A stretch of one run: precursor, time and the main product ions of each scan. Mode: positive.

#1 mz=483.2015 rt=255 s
peak_list:
  337.147: 32
  275.124: 8
  269.114: 7
  269.081: 16
  259.099: 7
  251.129: 9
  249.114: 8
  247.133: 16
  244.107: 10
  243.101: 35
  237.107: 10
  235.095: 16
  231.104: 8
  229.120: 12
  221.115: 8
  217.086: 11
  215.106: 11
  209.076: 9
  203.143: 8
  193.087: 22
  189.090: 8
  181.086: 7
  181.050: 7
  179.102: 9
  179.067: 7
  175.075: 10
  167.034: 10
  165.052: 11
  152.044: 8
  151.036: 9
  147.080: 8
  125.020: 11
  123.042: 9
  97.065: 8
  95.048: 100
  67.054: 11

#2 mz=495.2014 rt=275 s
peak_list:
  295.103: 3
  267.117: 3
  257.117: 3
  255.078: 5
  251.128: 100
  249.112: 11
  233.117: 74
  231.102: 4
  227.080: 5
  215.107: 5
  213.064: 3
  207.103: 3
  205.122: 73
  205.084: 3
  203.106: 3
  199.086: 5
  195.102: 10
  191.106: 6
  191.072: 4
  189.092: 4
  187.111: 11
  181.049: 11
  177.127: 3
  177.090: 11
  175.110: 3
  172.088: 4
  165.054: 8
  163.075: 3
  159.116: 4
  153.054: 3
  149.095: 3
  137.061: 4
  135.043: 3
  123.080: 3
  123.042: 3
  95.049: 40

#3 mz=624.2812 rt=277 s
peak_list:
  622.029: 100
  558.014: 5
  540.006: 13
  477.991: 5
  475.995: 3
  455.987: 2
  393.969: 3
  249.112: 2
  95.048: 2

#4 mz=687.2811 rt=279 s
peak_list:
  439.175: 9
  422.166: 6
  421.164: 23
  419.149: 3
  396.190: 4
  395.186: 18
  393.172: 4
  365.136: 6
  339.160: 4
  337.142: 5
  327.123: 8
  325.108: 5
  297.115: 7
  271.096: 4
  255.104: 4
  249.113: 5
  243.101: 8
  241.086: 4
  234.120: 6
  233.116: 24
  232.107: 21
  231.102: 100
  217.085: 4
  215.108: 3
  203.106: 16
  193.086: 5
  189.089: 4
  181.049: 41
  175.111: 12
  165.052: 5
  164.044: 3
  163.038: 28
  137.058: 5
  135.044: 19
  123.041: 5
  95.049: 33

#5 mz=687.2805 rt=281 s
peak_list:
  557.219: 11
  421.166: 29
  396.187: 14
  395.187: 52
  393.169: 12
  385.189: 10
  365.163: 14
  329.157: 11
  311.128: 11
  310.111: 26
  302.305: 11
  287.129: 10
  285.113: 12
  271.100: 14
  249.113: 32
  237.108: 17
  233.116: 45
  232.109: 18
  231.102: 100
  223.092: 10
  217.088: 10
  215.108: 14
  203.107: 18
  203.069: 11
  197.077: 11
  193.082: 10
  181.084: 14
  181.049: 64
  175.110: 20
  165.054: 12
  163.039: 41
  137.059: 30
  135.043: 21
  123.079: 17
  123.040: 16
  95.048: 84

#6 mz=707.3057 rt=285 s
peak_list:
  473.194: 16
  439.176: 24
  423.181: 11
  422.166: 10
  421.166: 23
  397.170: 11
  395.184: 22
  393.173: 13
  351.170: 10
  327.122: 9
  315.189: 8
  293.139: 8
  287.128: 8
  265.111: 8
  255.120: 10
  249.115: 20
  243.100: 11
  234.118: 8
  233.118: 68
  232.108: 32
  231.101: 100
  221.116: 9
  217.083: 9
  209.079: 33
  207.100: 11
  203.108: 25
  181.050: 46
  175.112: 16
  163.039: 30
  161.095: 8
  155.069: 7
  137.058: 18
  135.046: 10
  123.040: 10
  97.065: 11
  95.049: 66

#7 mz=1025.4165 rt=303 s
peak_list:
  535.195: 11
  520.362: 2
  519.201: 3
  515.291: 3
  515.250: 3
  514.221: 4
  513.215: 18
  498.379: 3
  495.198: 4
  339.289: 4
  339.142: 3
  266.111: 3
  265.106: 23
  251.124: 4
  250.115: 17
  249.111: 100
  247.096: 6
  237.109: 3
  233.118: 5
  231.102: 3
  223.094: 2
  211.090: 2
  209.079: 5
  207.062: 5
  197.044: 3
  195.101: 3
  193.085: 3
  181.084: 5
  181.051: 3
  179.070: 3
  177.092: 4
  169.086: 3
  165.056: 3
  130.064: 3
  123.080: 8
  95.049: 18

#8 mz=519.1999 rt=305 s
peak_list:
  519.200: 9
  504.346: 6
  451.138: 3
  339.290: 5
  258.110: 3
  185.077: 3
  184.073: 100
  124.999: 6
  104.107: 24
  86.096: 4

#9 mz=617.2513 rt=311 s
peak_list:
  599.245: 4
  558.012: 4
  540.003: 9
  493.207: 14
  492.201: 50
  477.991: 4
  475.992: 3
  430.200: 6
  421.164: 3
  336.161: 3
  323.141: 3
  317.208: 5
  295.146: 3
  283.099: 4
  274.107: 4
  255.113: 3
  232.100: 3
  219.100: 8
  209.078: 3
  197.078: 3
  195.100: 4
  191.073: 3
  169.047: 4
  166.088: 5
  151.039: 11
  149.068: 6
  142.049: 5
  137.056: 3
  123.080: 3
  123.043: 4
  110.058: 3
  109.052: 13
  108.044: 7
  96.052: 5
  95.049: 100
  67.054: 5

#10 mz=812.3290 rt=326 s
peak_list:
  635.411: 11
  564.222: 19
  492.379: 9
  491.367: 16
  483.309: 10
  476.295: 9
  455.226: 12
  397.173: 9
  383.214: 12
  369.186: 11
  363.177: 11
  357.149: 11
  349.204: 11
  317.116: 24
  316.118: 100
  311.142: 11
  293.175: 13
  267.121: 17
  255.116: 13
  249.112: 23
  237.109: 11
  223.094: 21
  209.117: 10
  209.078: 25
  195.101: 9
  193.083: 17
  181.084: 16
  164.078: 9
  153.090: 10
  153.056: 9
  139.076: 15
  137.057: 27
  123.081: 11
  123.040: 16
  97.063: 11
  95.047: 16

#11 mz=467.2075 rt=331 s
peak_list:
  465.297: 34
  438.303: 16
  431.191: 12
  381.128: 11
  369.355: 24
  368.351: 100
  363.195: 14
  363.120: 17
  355.152: 11
  322.154: 11
  321.148: 50
  315.088: 17
  313.073: 23
  312.297: 13
  311.293: 48
  297.075: 14
  271.133: 13
  257.112: 18
  253.084: 14
  247.023: 15
  229.012: 19
  223.092: 11
  220.106: 11
  219.102: 93
  207.066: 14
  181.049: 32
  179.107: 46
  173.068: 11
  163.037: 16
  153.052: 20
  151.040: 15
  137.060: 22
  133.086: 15
  123.080: 30
  123.042: 13
  95.049: 82

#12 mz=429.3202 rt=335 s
peak_list:
  429.319: 100
  427.322: 10
  285.188: 6
  214.107: 6
  196.097: 6
  195.099: 6
  182.117: 8
  181.088: 5
  179.105: 5
  175.114: 8
  170.121: 6
  165.089: 10
  159.114: 6
  159.083: 7
  148.121: 6
  147.116: 8
  147.080: 8
  139.076: 6
  137.094: 8
  135.115: 5
  133.099: 7
  133.063: 5
  131.084: 10
  125.062: 6
  123.111: 6
  123.080: 15
  121.103: 10
  121.064: 6
  119.084: 10
  111.078: 8
  109.100: 10
  109.064: 5
  95.084: 11
  85.028: 7
  81.069: 6
  69.067: 5

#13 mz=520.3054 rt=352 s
peak_list:
  518.381: 7
  517.376: 16
  347.234: 5
  319.222: 4
  318.152: 10
  317.150: 39
  292.172: 4
  290.141: 11
  289.155: 18
  275.141: 5
  273.164: 4
  271.140: 5
  263.125: 5
  261.158: 17
  245.163: 27
  244.133: 4
  243.148: 9
  218.159: 5
  217.132: 10
  216.137: 5
  209.076: 4
  189.127: 4
  181.084: 6
  176.105: 4
  169.083: 5
  139.073: 5
  137.058: 6
  131.068: 9
  130.065: 100
  125.060: 5
  123.079: 10
  123.043: 11
  115.074: 4
  111.078: 4
  109.100: 5
  97.063: 7

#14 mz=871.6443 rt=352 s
peak_list:
  869.438: 5
  561.349: 9
  544.338: 7
  543.339: 17
  478.303: 6
  477.302: 29
  476.299: 100
  474.284: 17
  427.222: 6
  423.200: 7
  421.228: 15
  421.178: 6
  419.312: 6
  419.196: 11
  417.210: 18
  416.203: 7
  415.195: 35
  411.200: 6
  329.159: 8
  293.137: 5
  269.137: 6
  267.121: 7
  255.119: 9
  253.109: 5
  251.124: 6
  250.115: 7
  211.097: 8
  209.077: 6
  197.080: 11
  195.100: 8
  181.084: 12
  137.059: 8
  125.060: 7
  123.077: 7
  123.040: 15
  95.049: 5

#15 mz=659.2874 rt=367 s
peak_list:
  659.287: 100
  657.471: 9
  421.259: 12
  385.184: 14
  353.158: 8
  343.175: 8
  341.156: 14
  329.154: 17
  327.141: 10
  313.162: 16
  311.148: 9
  295.151: 13
  283.115: 10
  269.139: 11
  267.119: 10
  255.120: 22
  253.104: 8
  251.121: 9
  237.113: 18
  210.082: 8
  209.078: 18
  197.081: 11
  195.097: 13
  193.085: 9
  191.102: 7
  183.064: 14
  181.083: 17
  179.105: 8
  165.053: 8
  139.074: 8
  137.057: 19
  123.079: 7
  123.041: 27
  121.099: 10
  121.063: 9
  113.062: 9

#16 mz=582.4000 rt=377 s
peak_list:
  378.192: 10
  350.196: 3
  332.185: 6
  323.133: 10
  322.129: 57
  305.121: 6
  304.118: 41
  302.102: 5
  295.138: 6
  294.134: 29
  286.108: 3
  278.138: 9
  277.126: 14
  276.123: 80
  266.139: 5
  260.128: 12
  259.115: 3
  258.112: 16
  249.130: 5
  248.128: 23
  233.136: 16
  232.133: 100
  231.120: 12
  230.117: 78
  220.133: 6
  205.140: 3
  204.138: 27
  204.104: 4
  203.106: 9
  202.122: 16
  190.123: 4
  179.034: 4
  169.049: 20
  161.096: 3
  141.053: 4
  136.075: 7

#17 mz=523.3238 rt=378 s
peak_list:
  523.324: 100
  521.309: 32
  468.271: 2
  467.262: 5
  465.248: 6
  393.189: 1
  335.179: 1
  331.147: 2
  295.152: 1
  279.118: 1
  267.117: 1
  262.105: 1
  237.110: 2
  235.132: 1
  225.074: 2
  223.093: 1
  209.080: 1
  207.065: 2
  197.074: 1
  193.085: 1
  191.104: 1
  181.082: 1
  179.105: 1
  179.065: 2
  161.055: 1
  149.130: 1
  139.074: 2
  135.080: 1
  123.115: 1
  123.079: 2
  123.041: 2
  122.095: 2
  121.102: 1
  109.100: 3
  97.063: 1
  95.049: 1

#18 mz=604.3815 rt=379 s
peak_list:
  604.381: 71
  602.367: 100
  548.320: 7
  547.307: 4
  546.304: 11

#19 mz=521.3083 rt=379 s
peak_list:
  521.309: 100
  519.488: 1
  519.399: 2
  519.363: 2
  519.282: 1
  467.255: 1
  466.250: 4
  465.247: 13
  447.236: 1
  409.180: 1
  391.173: 1
  291.156: 1
  279.118: 1
  264.123: 1
  255.120: 1
  251.128: 1
  249.115: 1
  237.108: 1
  209.081: 1
  197.080: 1
  195.097: 2
  193.082: 1
  181.084: 2
  179.105: 1
  179.065: 1
  169.086: 1
  165.089: 1
  141.093: 1
  137.095: 1
  137.057: 1
  123.117: 1
  123.080: 2
  123.041: 1
  122.098: 1
  115.075: 1
  109.102: 1

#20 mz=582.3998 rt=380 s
peak_list:
  521.391: 4
  376.175: 8
  332.186: 11
  325.213: 4
  322.128: 7
  320.114: 10
  304.115: 6
  303.105: 5
  302.102: 27
  294.133: 4
  292.119: 4
  277.127: 5
  276.123: 44
  274.108: 14
  260.091: 7
  258.112: 5
  249.113: 6
  248.128: 3
  246.114: 5
  232.132: 13
  231.121: 15
  230.118: 100
  228.102: 6
  223.094: 3
  209.078: 3
  206.082: 6
  204.138: 4
  203.105: 4
  202.123: 6
  181.083: 4
  180.037: 3
  179.068: 3
  179.033: 17
  169.048: 3
  151.038: 5
  123.042: 6

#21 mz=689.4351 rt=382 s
peak_list:
  689.433: 94
  687.516: 24
  687.474: 26
  670.386: 27
  669.383: 44
  385.184: 44
  383.164: 31
  381.188: 29
  353.215: 24
  353.177: 37
  352.160: 25
  351.156: 45
  343.175: 24
  329.158: 71
  327.141: 24
  325.169: 31
  307.096: 29
  295.151: 34
  267.119: 35
  255.121: 68
  253.139: 26
  253.107: 42
  251.118: 29
  239.123: 25
  237.111: 38
  235.130: 25
  223.093: 35
  209.077: 49
  197.078: 46
  195.101: 41
  183.062: 26
  181.083: 55
  179.109: 35
  137.057: 44
  123.041: 100
  97.065: 34

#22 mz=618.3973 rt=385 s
peak_list:
  618.398: 100
  616.385: 39
  615.499: 4
  615.455: 4
  563.336: 2
  562.332: 6
  560.320: 4
  558.020: 6
  540.006: 15
  477.987: 8
  475.993: 4
  455.989: 3
  415.974: 2
  413.976: 2
  393.969: 3
  369.170: 5
  331.953: 2
  329.157: 5
  311.148: 2
  310.310: 3
  295.101: 6
  279.158: 2
  255.120: 4
  251.124: 2
  237.109: 2
  223.091: 3
  209.079: 3
  197.078: 3
  195.099: 4
  183.064: 2
  181.083: 3
  139.076: 2
  137.057: 3
  123.116: 3
  123.042: 3
  105.033: 4

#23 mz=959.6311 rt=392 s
peak_list:
  957.602: 5
  956.601: 13
  955.599: 6
  619.523: 4
  618.516: 18
  617.514: 45
  601.508: 3
  600.504: 13
  599.502: 28
  353.268: 5
  341.297: 3
  340.293: 25
  339.289: 100
  338.277: 2
  337.273: 7
  336.261: 19
  335.258: 83
  317.245: 5
  279.234: 2
  266.257: 2
  265.252: 8
  262.221: 11
  261.221: 37
  253.143: 2
  244.212: 2
  243.212: 7
  195.100: 2
  177.162: 2
  165.164: 2
  163.147: 3
  159.117: 3
  149.132: 3
  135.117: 3
  123.079: 3
  123.041: 5
  95.086: 5

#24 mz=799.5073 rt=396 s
peak_list:
  799.507: 100
  780.554: 1
  743.445: 1
  665.415: 1
  664.412: 4
  663.406: 12
  578.354: 1
  577.345: 1
  490.300: 2
  489.301: 8
  488.299: 30
  481.239: 1
  409.245: 2
  408.243: 7
  407.240: 40
  369.188: 1
  360.215: 1
  351.181: 1
  279.155: 2
  267.122: 1
  266.147: 1
  255.121: 1
  253.104: 1
  237.111: 1
  219.122: 2
  197.078: 1
  195.095: 1
  185.076: 1
  184.073: 12
  179.105: 1
  169.082: 1
  151.072: 4
  137.057: 1
  123.080: 1
  123.042: 2
  91.038: 1

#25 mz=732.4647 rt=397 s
peak_list:
  732.466: 100
  730.450: 7
  677.407: 2
  676.404: 4
  602.331: 1

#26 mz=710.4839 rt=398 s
peak_list:
  506.276: 12
  460.270: 9
  450.213: 16
  405.210: 7
  404.208: 26
  395.156: 6
  394.150: 30
  387.200: 10
  386.196: 45
  377.142: 23
  376.139: 100
  374.124: 14
  366.155: 8
  358.201: 21
  358.129: 33
  349.147: 13
  348.144: 66
  332.149: 19
  331.137: 19
  330.134: 93
  320.150: 8
  314.139: 24
  312.123: 28
  304.154: 20
  303.141: 14
  302.139: 64
  287.147: 8
  286.143: 39
  285.132: 13
  284.128: 73
  276.160: 9
  274.144: 11
  260.129: 10
  258.149: 8
  256.132: 17
  179.033: 7

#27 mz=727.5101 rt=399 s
peak_list:
  676.403: 100
  675.391: 25
  674.386: 72
  636.413: 10
  618.323: 10
  602.325: 14
  506.276: 28
  460.269: 15
  450.213: 25
  432.204: 9
  430.188: 11
  405.209: 9
  404.207: 26
  394.148: 25
  387.201: 13
  386.197: 44
  377.143: 20
  376.139: 91
  374.125: 21
  366.153: 9
  358.200: 14
  358.131: 21
  348.142: 51
  332.150: 16
  331.136: 10
  330.134: 66
  314.139: 15
  312.123: 15
  304.154: 12
  303.141: 9
  302.137: 47
  286.144: 22
  284.128: 42
  179.033: 9
  137.058: 9
  123.042: 9

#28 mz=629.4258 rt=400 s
peak_list:
  425.288: 7
  380.214: 5
  379.212: 28
  352.219: 5
  351.217: 19
  329.157: 6
  323.148: 13
  306.142: 7
  305.139: 34
  303.119: 6
  295.153: 9
  295.080: 6
  293.065: 6
  278.147: 21
  277.144: 100
  275.129: 5
  267.085: 6
  263.127: 7
  255.121: 5
  250.149: 5
  249.148: 23
  249.076: 18
  247.060: 5
  231.065: 7
  223.095: 6
  222.085: 7
  221.081: 32
  205.082: 6
  204.073: 7
  203.070: 66
  195.100: 5
  193.085: 9
  181.084: 5
  175.075: 24
  161.059: 16
  123.041: 6

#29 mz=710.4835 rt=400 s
peak_list:
  560.324: 14
  461.272: 26
  460.268: 42
  432.279: 18
  430.184: 17
  404.202: 26
  402.189: 15
  386.196: 73
  376.140: 48
  374.122: 61
  366.153: 14
  358.201: 94
  358.126: 16
  356.187: 20
  348.144: 24
  346.129: 18
  331.138: 19
  330.133: 77
  328.116: 30
  323.145: 16
  303.146: 17
  302.139: 41
  300.125: 16
  286.147: 27
  285.129: 31
  284.127: 100
  279.156: 15
  263.129: 19
  260.091: 32
  256.131: 37
  255.117: 16
  253.107: 16
  251.056: 18
  237.111: 16
  181.083: 19
  123.041: 31

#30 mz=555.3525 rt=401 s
peak_list:
  446.250: 68
  338.230: 42
  336.217: 45
  329.156: 33
  311.145: 31
  309.168: 41
  295.152: 52
  295.117: 58
  293.136: 37
  277.143: 45
  267.120: 34
  263.125: 34
  255.119: 38
  254.139: 64
  253.139: 31
  253.102: 59
  252.124: 34
  251.124: 33
  237.110: 90
  236.127: 42
  235.127: 55
  223.094: 32
  209.079: 31
  197.079: 75
  195.099: 71
  193.082: 48
  183.061: 38
  181.083: 73
  179.106: 32
  179.069: 45
  165.091: 47
  137.056: 67
  123.080: 53
  123.042: 100
  122.094: 42
  121.062: 35

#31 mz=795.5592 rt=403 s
peak_list:
  651.414: 12
  577.347: 27
  521.305: 11
  491.338: 12
  489.314: 11
  478.322: 30
  477.319: 100
  447.212: 18
  401.199: 10
  385.185: 14
  365.192: 9
  343.173: 16
  342.159: 17
  341.159: 71
  339.179: 10
  339.142: 38
  337.274: 19
  329.160: 20
  327.142: 11
  309.133: 12
  295.151: 12
  293.136: 10
  267.119: 12
  261.220: 16
  255.121: 26
  253.107: 11
  237.114: 13
  223.093: 11
  209.078: 31
  197.079: 13
  184.072: 62
  181.084: 20
  171.065: 12
  153.054: 10
  137.059: 34
  123.041: 32

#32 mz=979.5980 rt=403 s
peak_list:
  979.598: 100
  977.597: 38
  976.599: 45
  699.350: 8
  627.382: 14
  560.397: 17
  533.267: 8
  529.261: 7
  527.249: 13
  477.320: 8
  443.227: 9
  441.210: 7
  439.230: 15
  421.327: 7
  351.178: 8
  311.143: 10
  269.130: 8
  267.122: 8
  266.150: 6
  255.123: 15
  251.127: 11
  239.086: 10
  237.110: 14
  235.128: 9
  235.096: 8
  223.089: 8
  211.095: 13
  209.078: 14
  197.077: 17
  193.080: 8
  181.079: 9
  151.073: 8
  139.077: 11
  137.058: 12
  123.041: 18
  113.059: 9

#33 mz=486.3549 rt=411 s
peak_list:
  486.356: 100
  484.394: 20
  483.393: 16
  377.191: 30
  374.230: 35
  353.193: 16
  321.125: 18
  295.150: 16
  281.138: 14
  255.122: 18
  253.135: 18
  253.110: 21
  237.147: 17
  237.110: 16
  235.130: 25
  223.100: 24
  211.095: 24
  209.078: 57
  207.100: 21
  197.078: 41
  195.098: 23
  183.063: 23
  181.083: 29
  179.100: 15
  167.070: 20
  139.075: 15
  137.095: 21
  137.056: 37
  125.021: 23
  123.115: 17
  123.080: 36
  123.041: 87
  122.094: 40
  121.061: 23
  109.069: 15
  81.071: 15

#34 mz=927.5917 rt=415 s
peak_list:
  927.592: 100
  925.620: 2
  871.543: 1
  706.437: 3
  664.410: 2
  663.407: 3
  618.386: 2
  617.385: 7
  616.382: 16
  535.313: 1
  481.245: 1
  471.218: 1
  408.245: 5
  407.239: 20
  360.214: 2
  347.205: 3
  329.161: 1
  311.140: 1
  295.148: 1
  293.133: 1
  280.161: 1
  279.156: 4
  267.121: 1
  266.150: 4
  255.121: 1
  253.143: 1
  237.108: 2
  235.128: 1
  219.124: 4
  209.080: 1
  195.101: 2
  181.083: 2
  179.103: 1
  151.073: 3
  123.041: 1
  91.038: 2

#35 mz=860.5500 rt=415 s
peak_list:
  860.549: 100
  858.535: 8
  805.492: 1
  804.486: 2

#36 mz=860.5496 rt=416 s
peak_list:
  860.550: 100
  858.534: 9
  805.489: 1
  804.486: 3

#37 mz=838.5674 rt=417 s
peak_list:
  634.357: 7
  588.350: 8
  578.297: 6
  557.482: 6
  532.292: 11
  515.284: 8
  514.280: 29
  505.222: 8
  504.223: 20
  476.229: 10
  459.221: 15
  458.217: 46
  456.202: 5
  449.162: 12
  448.160: 46
  441.209: 8
  440.205: 14
  430.222: 10
  430.150: 22
  421.170: 8
  420.166: 29
  412.211: 12
  403.157: 24
  402.155: 100
  385.148: 13
  384.145: 53
  375.161: 5
  374.159: 18
  358.163: 5
  357.153: 9
  356.149: 35
  340.155: 7
  339.142: 5
  338.138: 23
  328.154: 10
  310.142: 9

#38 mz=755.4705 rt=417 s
peak_list:
  755.472: 100
  753.452: 4
  699.408: 4
  431.214: 2
  405.226: 2
  403.203: 2
  399.200: 2
  397.184: 2
  395.171: 2
  385.184: 2
  381.190: 2
  377.163: 3
  375.143: 2
  369.192: 2
  367.168: 2
  357.131: 2
  347.074: 2
  334.164: 2
  333.136: 2
  329.139: 2
  319.082: 4
  303.089: 2
  301.071: 3
  295.154: 2
  267.119: 2
  257.083: 2
  255.118: 3
  251.125: 3
  223.093: 2
  209.078: 2
  207.098: 2
  197.079: 4
  195.100: 3
  181.084: 3
  137.058: 2
  123.040: 4

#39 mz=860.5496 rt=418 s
peak_list:
  860.549: 100
  858.534: 50
  805.490: 1
  804.485: 3
  802.472: 2

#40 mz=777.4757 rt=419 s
peak_list:
  777.476: 100
  775.518: 10
  774.514: 13
  724.433: 3
  723.429: 12
  722.416: 2
  721.414: 6
  714.483: 2
  667.361: 1
  649.352: 2
  553.295: 2
  459.223: 1
  451.235: 1
  433.227: 2
  423.162: 2
  387.198: 1
  385.181: 1
  377.158: 3
  367.106: 2
  351.176: 1
  334.168: 1
  329.156: 1
  321.096: 3
  303.086: 1
  295.118: 2
  288.159: 2
  277.109: 2
  255.120: 2
  249.112: 2
  237.109: 2
  197.077: 2
  195.099: 1
  181.083: 2
  137.057: 1
  123.038: 2
  122.097: 1

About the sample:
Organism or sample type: Paraphoma fimeti
MS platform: impact HD
Preparation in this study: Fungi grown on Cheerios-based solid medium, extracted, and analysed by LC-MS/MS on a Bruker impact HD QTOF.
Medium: Cheerios-based medium
Material: fungal culture extract
Title: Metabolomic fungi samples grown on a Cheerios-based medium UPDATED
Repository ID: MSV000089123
